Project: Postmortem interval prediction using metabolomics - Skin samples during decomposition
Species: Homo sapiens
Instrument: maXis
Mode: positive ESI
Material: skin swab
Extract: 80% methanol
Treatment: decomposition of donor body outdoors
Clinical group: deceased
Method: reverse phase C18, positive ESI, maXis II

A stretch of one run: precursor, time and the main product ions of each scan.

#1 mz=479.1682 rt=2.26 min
185.084[100]
209.083[91]
281.101[74]
227.092[40]
178.067[35]
197.070[35]
194.057[27]
185.043[22]
318.056[21]
311.123[20]
253.080[18]
317.127[18]
177.054[18]
186.087[17]

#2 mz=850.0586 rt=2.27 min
807.996[100]
807.897[19]
320.912[17]
675.949[17]
809.013[13]
259.966[12]
269.935[12]
808.900[12]
408.994[10]
227.939[10]
564.983[10]
595.014[10]
474.925[10]
507.156[10]

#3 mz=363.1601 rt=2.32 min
363.159[100]
163.076[12]
165.059[10]
259.103[9]
164.073[8]
261.101[7]
343.131[7]
305.170[6]
142.016[5]
359.251[4]

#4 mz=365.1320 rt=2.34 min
365.129[100]
363.156[37]
233.065[9]
305.144[9]
363.118[9]
194.886[8]
347.210[8]
293.178[7]
268.041[5]
223.083[4]
361.665[3]

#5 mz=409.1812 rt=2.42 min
407.185[100]
245.067[23]
167.069[23]
227.128[22]
370.728[18]
349.181[18]
251.087[14]
249.118[5]

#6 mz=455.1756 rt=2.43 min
409.178[100]
453.250[36]
435.202[23]
189.050[21]
233.075[20]
276.873[14]
331.112[12]
365.140[7]
393.214[6]

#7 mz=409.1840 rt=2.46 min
407.190[100]
409.182[51]
365.120[10]
209.069[10]
339.193[10]
250.065[8]
141.062[8]
178.988[7]
297.334[6]
125.092[6]
193.042[6]
350.105[6]
407.073[6]
349.189[5]

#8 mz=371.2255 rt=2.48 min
371.223[100]
89.061[35]
177.118[26]
133.086[21]
177.067[17]
239.126[16]
178.117[13]
222.136[13]
283.149[11]
219.090[10]
239.157[10]
219.128[10]
181.080[9]
195.123[9]

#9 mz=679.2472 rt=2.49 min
365.133[100]
337.106[43]
338.096[13]
365.053[12]
366.114[11]
639.981[7]
597.943[6]
448.167[6]
366.146[6]
274.127[6]
367.193[6]
407.062[6]
530.281[5]
554.113[5]

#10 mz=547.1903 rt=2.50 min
337.108[100]
233.078[30]
338.086[17]
283.144[13]
372.109[13]
337.996[11]
531.264[10]
339.122[9]
339.202[9]
307.165[9]
432.097[9]
533.231[8]
329.204[7]
319.969[7]

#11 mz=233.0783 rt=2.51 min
215.125[100]

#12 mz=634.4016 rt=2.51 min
634.408[100]
440.284[23]
396.250[21]
484.326[18]
441.298[10]
201.054[8]
175.062[7]
319.139[7]
528.350[7]
251.068[7]
264.176[7]
295.136[7]
485.306[6]
337.028[6]

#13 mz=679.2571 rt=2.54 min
365.138[100]
337.103[53]
365.103[29]
597.953[25]
133.091[20]
407.036[17]
299.001[16]
364.894[16]
484.301[15]
234.058[14]
177.114[14]
637.219[13]
202.133[13]
359.140[13]

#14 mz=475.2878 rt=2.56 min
415.250[100]
416.267[16]
177.115[12]
133.078[12]
416.201[7]
417.236[5]
415.113[5]
265.101[4]
233.030[4]
417.265[4]
438.207[4]
371.228[3]
403.095[3]
178.122[3]

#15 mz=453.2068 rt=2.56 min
453.213[100]
451.211[35]
189.026[10]
331.121[10]
379.180[10]
167.005[10]
235.080[9]
393.199[9]
394.229[7]
451.095[4]

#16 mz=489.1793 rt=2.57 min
453.203[100]
233.069[40]
415.260[34]
454.188[32]
489.172[29]
415.218[17]
416.244[15]
365.148[15]
455.178[14]
419.113[13]
207.056[12]
215.042[11]
190.045[10]
453.316[9]

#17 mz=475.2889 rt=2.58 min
415.254[100]
416.238[50]
221.135[41]
133.087[31]
265.108[26]
327.182[23]
196.984[23]
229.916[23]
415.195[22]
472.189[20]
265.087[19]
267.046[18]
440.078[18]
235.116[17]

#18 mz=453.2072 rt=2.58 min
451.217[100]
453.210[70]
451.145[17]
149.066[15]
125.045[14]
319.073[11]
419.216[9]
219.115[9]
422.112[8]
206.264[8]
262.151[7]
377.209[6]
221.065[6]
422.199[5]

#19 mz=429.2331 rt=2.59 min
415.252[100]
133.087[17]
429.228[10]
177.114[9]
415.111[9]
133.064[6]
371.230[5]
265.150[5]
149.062[5]
175.091[5]
283.056[5]
232.086[5]
89.073[4]
134.099[4]

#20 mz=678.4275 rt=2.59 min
678.420[100]
365.139[100]
337.101[57]
484.307[14]
366.136[10]
396.260[10]
165.065[9]
339.109[8]
211.099[8]
351.041[8]
393.247[8]
150.042[7]
597.911[7]
202.155[7]

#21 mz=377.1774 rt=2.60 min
377.173[100]
149.064[16]
331.179[9]
347.093[8]
233.084[7]
347.124[6]
150.070[6]
197.074[6]
167.105[6]
288.167[6]
285.021[5]
175.078[4]
209.078[4]
331.150[4]

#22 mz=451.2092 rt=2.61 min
451.214[100]
393.177[22]
413.231[21]
134.079[17]
305.096[15]
163.040[14]
420.118[13]
165.055[12]
154.022[11]
241.101[10]
434.129[9]
394.231[9]
279.116[8]
233.076[8]

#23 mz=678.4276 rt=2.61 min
365.134[100]
337.104[45]
678.433[33]
366.138[13]
334.208[9]
484.272[9]
265.110[7]
151.051[7]
365.085[7]
220.160[7]
333.060[7]
354.131[7]
338.100[7]
383.079[7]

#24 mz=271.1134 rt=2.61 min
193.195[100]
247.025[90]
133.099[82]
183.063[81]
252.124[69]
255.084[57]
243.104[55]
110.100[16]

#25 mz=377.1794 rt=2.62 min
377.176[100]
149.051[28]
182.045[12]
167.067[11]
329.084[11]
177.021[9]
223.140[9]
297.027[9]
345.139[8]
330.159[6]
171.176[4]
150.040[4]
185.130[3]

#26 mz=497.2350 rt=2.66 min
497.229[100]
495.238[19]
231.059[19]
195.029[11]
303.125[9]
181.089[9]
243.019[8]
315.119[7]
271.086[6]
340.203[6]
319.140[4]
492.272[3]

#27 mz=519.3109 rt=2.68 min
459.277[100]
460.286[30]
177.109[20]
133.088[19]
178.114[6]
221.133[6]
89.060[6]
327.200[6]
371.223[5]
228.131[5]
461.255[5]
459.144[4]
227.088[4]
291.158[4]

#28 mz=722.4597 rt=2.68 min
722.452[100]
199.131[10]
249.107[9]
267.099[9]
510.276[9]
497.295[9]
291.128[8]
484.311[8]
443.107[7]
425.169[7]
440.279[7]
484.178[7]
484.218[7]
270.040[7]

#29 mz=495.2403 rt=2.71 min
495.240[100]
169.051[13]
246.037[10]
441.156[10]
106.060[9]
199.010[8]
110.040[8]
341.133[8]
353.138[8]
137.069[8]
277.106[8]
317.130[8]
313.096[8]
163.075[7]

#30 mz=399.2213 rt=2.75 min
371.224[100]
133.086[75]
177.107[53]
322.145[30]
205.094[27]
249.097[26]
179.113[24]
246.060[23]
293.097[23]
225.984[22]
372.154[22]
377.113[22]
165.122[21]
238.012[19]

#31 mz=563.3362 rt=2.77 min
503.306[100]
504.313[35]
133.086[15]
177.112[15]
503.215[7]
131.067[7]
504.247[7]
283.175[7]
505.302[6]
271.128[5]
503.178[5]
323.163[5]
459.230[5]
184.078[4]

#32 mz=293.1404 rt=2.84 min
293.144[100]
277.095[36]
189.047[32]
207.055[30]
251.076[30]
251.063[26]
233.064[25]
161.059[23]
174.075[22]
89.064[19]
271.138[19]
262.136[18]
276.076[17]
81.069[17]

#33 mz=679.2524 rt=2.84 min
365.135[100]
337.104[97]
338.116[46]
366.134[33]
547.332[30]
585.269[22]
225.148[20]
365.071[18]
199.050[18]
383.137[16]
273.074[15]
187.089[14]
279.175[14]
341.007[14]

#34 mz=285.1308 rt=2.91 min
285.134[100]
206.198[18]
203.115[13]
173.049[11]
153.079[10]
165.087[10]
105.073[10]
267.149[10]
283.158[10]
266.255[9]
107.050[9]
253.148[9]
265.209[8]
249.190[6]

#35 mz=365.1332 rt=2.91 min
365.130[100]
273.184[9]
244.095[7]
306.063[6]
188.000[6]
235.119[6]
339.217[6]
132.099[5]
363.177[5]
349.172[4]

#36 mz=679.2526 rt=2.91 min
365.133[100]
337.106[56]
366.138[35]
181.051[16]
338.115[12]
177.114[8]
358.962[8]
183.025[8]
366.104[8]
158.064[7]
287.164[7]
250.135[7]
367.125[6]
367.221[6]

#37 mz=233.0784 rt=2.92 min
233.078[100]
179.091[10]

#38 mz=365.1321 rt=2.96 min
365.130[100]
137.063[41]
214.145[36]
196.141[20]
327.159[19]
133.069[19]
295.128[19]
175.071[15]
196.124[12]
363.139[12]
133.053[11]
136.088[11]
231.135[10]
157.071[9]

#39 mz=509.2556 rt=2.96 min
509.256[100]
267.154[24]
181.051[7]
268.162[6]
507.232[3]
178.116[3]
193.086[2]
219.095[2]
267.090[2]
211.136[2]
197.030[2]
507.154[2]
218.086[2]
337.100[2]

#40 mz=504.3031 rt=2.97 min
504.300[100]
487.270[28]
177.109[26]
211.168[19]
133.070[18]
488.256[18]
459.274[17]
267.139[14]
327.125[13]
294.141[10]
89.056[10]
177.072[9]
219.130[9]
187.109[8]

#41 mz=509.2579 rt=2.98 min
267.155[100]
509.260[81]
181.022[13]
181.044[11]
507.281[10]
95.051[9]
337.108[8]
233.078[8]
195.088[7]
231.109[7]
203.095[6]
268.157[6]
264.063[6]
269.140[6]

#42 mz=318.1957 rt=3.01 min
133.085[100]
177.114[76]
89.061[41]
221.126[23]
149.061[12]
102.070[11]
283.175[10]
178.118[10]
91.064[10]
131.068[9]
117.089[7]
175.091[7]
265.150[6]
90.068[6]

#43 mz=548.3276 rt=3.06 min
337.106[100]
548.328[78]
177.120[38]
233.075[38]
531.300[19]
248.081[10]
531.188[10]
273.143[9]
230.147[9]
173.068[9]
487.256[9]
183.048[9]
533.310[8]
303.052[8]

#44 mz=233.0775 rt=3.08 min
81.028[100]
191.036[71]
213.105[65]
171.176[26]

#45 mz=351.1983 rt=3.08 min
133.083[100]
89.058[62]
177.112[35]
151.100[25]
233.134[21]
283.160[18]
349.172[18]
221.131[18]
152.998[17]
290.195[17]
235.966[16]
238.997[16]
266.187[16]
310.083[16]

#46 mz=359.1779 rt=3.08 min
163.075[100]
233.075[31]
89.063[31]
133.086[25]
251.078[21]
178.117[21]
177.105[20]
351.202[19]
189.111[18]
322.131[16]
337.165[16]
164.085[15]
106.039[14]
207.056[14]

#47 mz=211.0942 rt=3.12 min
211.093[100]
149.060[31]
105.031[20]
149.009[4]
193.088[4]
147.068[3]
203.018[3]
109.089[3]
165.086[3]
193.155[2]
99.007[2]
137.095[2]
192.063[2]

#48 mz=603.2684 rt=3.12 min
415.171[100]
263.079[41]
433.180[36]
337.092[29]
255.082[26]
229.036[19]
415.098[19]
365.136[19]
245.057[17]
197.004[15]
367.113[15]
245.034[15]
569.182[15]
261.043[13]

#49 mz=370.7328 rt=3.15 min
133.086[100]
177.114[52]
221.140[26]
327.203[24]
103.037[22]
191.080[21]
211.120[19]
89.056[18]
97.058[17]
339.103[17]
97.068[16]
134.088[16]
352.245[16]
178.095[16]

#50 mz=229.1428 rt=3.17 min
229.143[100]
164.115[16]
173.097[15]
192.153[14]
109.105[13]
149.042[12]
155.116[11]
150.069[11]
149.062[10]
155.043[8]
125.050[7]
210.129[7]
198.049[4]
187.905[4]

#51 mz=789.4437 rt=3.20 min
789.439[100]
228.138[4]
328.207[3]
786.490[3]
125.061[3]
195.101[3]
655.068[3]
167.093[3]
185.131[3]
363.237[3]
253.118[3]
446.106[3]
285.074[3]
197.119[3]

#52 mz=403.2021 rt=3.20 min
133.080[100]
221.141[39]
177.097[33]
387.164[26]
276.140[25]
233.076[24]
385.106[23]
395.713[23]
127.038[22]
217.112[19]
263.072[19]
87.039[19]
105.037[19]
149.064[19]

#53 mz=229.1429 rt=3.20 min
229.143[100]
149.063[42]
227.006[33]
211.130[32]
151.066[24]
211.097[23]
122.104[22]
173.094[22]
111.080[20]
109.100[17]
194.989[16]
205.962[12]
183.060[11]
169.082[5]

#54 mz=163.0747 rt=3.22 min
105.033[100]

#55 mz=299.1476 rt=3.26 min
299.148[100]
225.110[24]
207.109[21]
257.248[17]
109.098[16]
263.111[16]
245.134[15]
239.238[15]
277.083[13]
275.267[12]
281.115[12]
283.143[12]
239.162[11]
133.093[11]

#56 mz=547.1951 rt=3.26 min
337.103[100]
338.110[29]
181.051[27]
233.082[19]
339.141[13]
339.098[7]
185.076[7]
343.100[5]
338.069[5]
337.014[5]
182.046[4]
335.178[4]
133.087[4]
143.090[3]

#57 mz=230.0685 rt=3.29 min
105.034[100]
215.020[60]
197.017[48]
212.096[39]
150.061[30]
207.041[20]
106.039[20]
160.994[15]
149.038[13]
149.063[12]
164.987[11]
230.068[11]
107.082[11]
105.003[11]

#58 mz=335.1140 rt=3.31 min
230.061[100]
335.113[57]
179.140[49]
250.107[45]
203.059[44]
99.046[43]
225.056[40]
293.066[39]
241.013[38]
137.066[37]
286.059[32]
189.115[32]
333.216[31]
197.139[30]

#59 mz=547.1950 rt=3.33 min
337.104[100]
338.105[18]
233.077[12]
337.029[7]
339.109[5]
234.078[4]
339.141[4]
341.080[3]
181.044[3]
175.101[3]
544.362[3]
365.142[3]
169.082[3]
511.160[3]

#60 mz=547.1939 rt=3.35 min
337.104[100]
233.072[14]
338.107[13]
338.063[6]
339.112[4]
239.137[3]
339.075[3]
471.161[3]
339.140[2]
335.125[2]
199.064[2]
277.077[2]
541.329[2]

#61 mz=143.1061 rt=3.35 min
125.099[100]
143.105[93]
97.104[41]
97.078[21]
98.100[20]
101.091[19]
113.964[14]

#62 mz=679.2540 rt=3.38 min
365.133[100]
337.106[50]
366.126[14]
169.088[12]
93.068[12]
365.089[10]
365.034[10]
449.149[9]
349.206[7]
165.068[6]
637.372[6]
99.046[6]
181.090[6]
338.093[6]

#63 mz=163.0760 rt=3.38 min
163.078[100]
105.033[49]

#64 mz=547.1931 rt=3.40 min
337.104[100]
233.077[23]
338.108[16]
337.044[7]
234.079[5]
339.142[4]
340.105[3]
172.972[3]
348.158[3]
221.229[3]
343.110[2]
346.071[2]
278.999[2]

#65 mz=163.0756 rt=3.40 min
163.073[100]
105.037[18]
156.991[6]

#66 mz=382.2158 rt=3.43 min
382.211[100]
277.212[23]
187.139[18]
183.989[18]
149.021[17]
99.075[16]
173.099[16]
271.060[15]
266.102[15]
95.088[14]
241.103[14]
348.242[14]
223.096[13]
313.060[13]

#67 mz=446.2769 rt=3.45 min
446.274[100]
233.078[40]
234.083[28]
246.185[10]
261.098[9]
191.137[8]
271.161[8]
255.072[7]
373.109[7]
109.103[7]
151.082[7]
240.146[7]
341.072[6]
237.107[6]

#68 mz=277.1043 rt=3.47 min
277.104[100]
88.111[5]
275.098[5]
275.171[5]
160.821[4]
168.996[4]
173.068[4]
240.161[4]
209.118[3]
191.071[3]
224.950[3]
259.061[2]
211.956[2]
233.076[2]

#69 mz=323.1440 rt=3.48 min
264.233[100]
163.114[90]
215.018[85]
165.090[78]
223.135[74]
210.032[68]
181.101[66]
195.175[65]
303.244[65]
304.197[62]
181.044[56]
208.039[55]
305.120[54]
306.160[54]

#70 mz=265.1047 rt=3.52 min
265.105[100]
231.102[20]
223.085[17]
181.086[16]
205.110[16]
189.080[15]
243.012[12]

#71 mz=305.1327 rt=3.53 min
133.089[100]
279.102[72]
145.077[64]
272.224[64]
259.218[56]
289.198[55]
268.190[53]
140.074[52]
229.142[48]
267.212[46]
224.065[31]
173.980[27]
132.097[22]
94.940[20]

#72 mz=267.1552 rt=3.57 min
267.155[100]
249.129[21]
265.104[18]
169.060[17]
109.089[16]
250.151[15]
127.107[13]
261.109[13]
220.001[12]
235.214[12]
215.129[11]
265.137[11]
239.158[11]
151.034[10]

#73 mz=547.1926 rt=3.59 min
337.101[100]
338.117[29]
233.076[13]
201.105[9]
337.021[9]
339.091[7]
544.334[6]
283.121[5]
545.297[5]
291.088[5]
321.210[5]
232.970[5]
509.250[5]
233.191[5]

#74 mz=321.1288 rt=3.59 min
321.130[100]
288.134[10]
283.126[9]
231.061[8]
217.117[8]
191.137[8]
270.099[7]
187.142[7]
189.054[7]
113.047[6]
153.089[6]
305.095[6]
319.215[6]
305.160[4]

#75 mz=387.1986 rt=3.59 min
387.198[100]
133.088[39]
245.143[34]
385.187[31]
265.171[28]
199.133[28]
127.086[25]
360.113[25]
368.273[25]
217.087[23]
279.079[23]
309.136[20]
245.085[19]
231.076[18]

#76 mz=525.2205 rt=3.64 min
149.058[100]
150.059[18]
523.216[15]
337.080[8]
149.027[7]
299.161[6]
281.101[6]
522.259[6]
269.153[5]
403.220[5]
277.143[5]
169.043[5]
177.102[5]
206.158[5]

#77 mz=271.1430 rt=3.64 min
98.984[100]
149.056[26]
252.910[20]
98.947[20]
244.213[19]
105.040[17]
151.993[16]
107.079[15]
211.106[15]
267.072[15]
269.123[14]
190.956[14]
251.108[13]
207.200[13]

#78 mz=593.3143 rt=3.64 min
593.313[100]
337.110[22]
383.207[16]
278.116[14]
591.323[13]
202.107[13]
381.153[13]
163.078[12]
459.216[12]
237.140[12]
365.136[12]
395.242[12]
153.092[12]
265.155[12]

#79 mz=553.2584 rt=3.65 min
163.077[100]
164.073[33]
163.038[15]
223.091[11]
211.088[11]
337.107[11]
343.106[11]
254.163[10]
165.086[10]
551.351[10]
233.159[9]
142.122[9]
91.055[9]
159.067[9]

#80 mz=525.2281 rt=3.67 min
149.061[100]
133.066[36]
337.083[32]
107.049[29]
297.148[26]
337.119[23]
522.181[19]
213.109[18]
150.052[17]
487.226[17]
371.220[16]
522.313[16]
191.053[16]
338.111[16]

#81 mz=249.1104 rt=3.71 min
249.114[100]
123.047[10]
187.079[9]
210.148[9]
204.145[8]
211.107[7]
189.085[7]
247.053[6]

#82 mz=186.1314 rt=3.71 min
186.134[100]
163.118[38]
98.989[18]
141.121[15]
164.108[4]

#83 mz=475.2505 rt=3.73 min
475.250[100]
233.072[11]
271.117[6]
89.059[6]
265.142[6]
134.091[5]
171.075[5]
238.160[4]
313.152[4]
189.097[4]
255.147[4]
260.137[4]
195.123[4]
209.119[4]

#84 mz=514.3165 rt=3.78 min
514.321[100]
215.127[79]
497.295[61]
479.286[60]
216.137[31]
498.286[25]
497.255[20]
254.180[19]
347.198[17]
391.250[17]
303.175[17]
283.141[16]
480.258[16]
233.080[15]

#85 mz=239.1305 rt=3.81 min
163.070[100]
100.053[26]
178.997[24]
117.041[21]
105.035[19]
113.058[18]
221.099[14]
134.907[5]

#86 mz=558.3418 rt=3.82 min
215.126[100]
558.343[93]
303.180[25]
541.312[25]
259.153[22]
523.303[22]
347.198[18]
524.314[15]
189.105[15]
197.113[14]
217.139[13]
241.142[12]
542.331[12]
304.185[12]

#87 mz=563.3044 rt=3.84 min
563.303[100]
351.147[8]
214.098[7]
351.095[6]
251.161[6]
267.035[5]
337.123[5]
134.091[5]
127.078[5]
227.933[5]
301.110[5]
251.115[4]
327.140[4]
353.181[4]

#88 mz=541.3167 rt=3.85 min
215.126[100]
259.139[38]
523.323[32]
233.064[24]
523.257[24]
215.082[22]
294.142[21]
89.057[21]
216.129[21]
134.092[20]
319.053[20]
358.965[19]
337.165[17]
329.127[17]

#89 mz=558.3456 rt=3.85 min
215.128[100]
219.104[24]
521.276[24]
133.082[24]
523.251[24]
197.105[23]
406.264[23]
177.112[22]
261.118[22]
351.193[22]
297.192[21]
209.113[21]
280.154[21]
421.116[21]

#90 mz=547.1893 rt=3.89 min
337.101[100]
338.107[27]
221.041[6]
527.325[6]
263.106[6]
233.051[6]
233.082[5]
338.070[5]
432.239[5]
284.188[5]
282.089[5]
339.083[5]
259.082[5]
336.180[4]

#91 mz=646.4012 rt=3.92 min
646.399[100]
215.124[83]
303.184[19]
216.131[13]
149.054[13]
125.064[11]
629.373[10]
330.262[9]
259.155[9]
337.109[9]
177.094[9]
499.281[8]
629.304[8]
331.163[7]
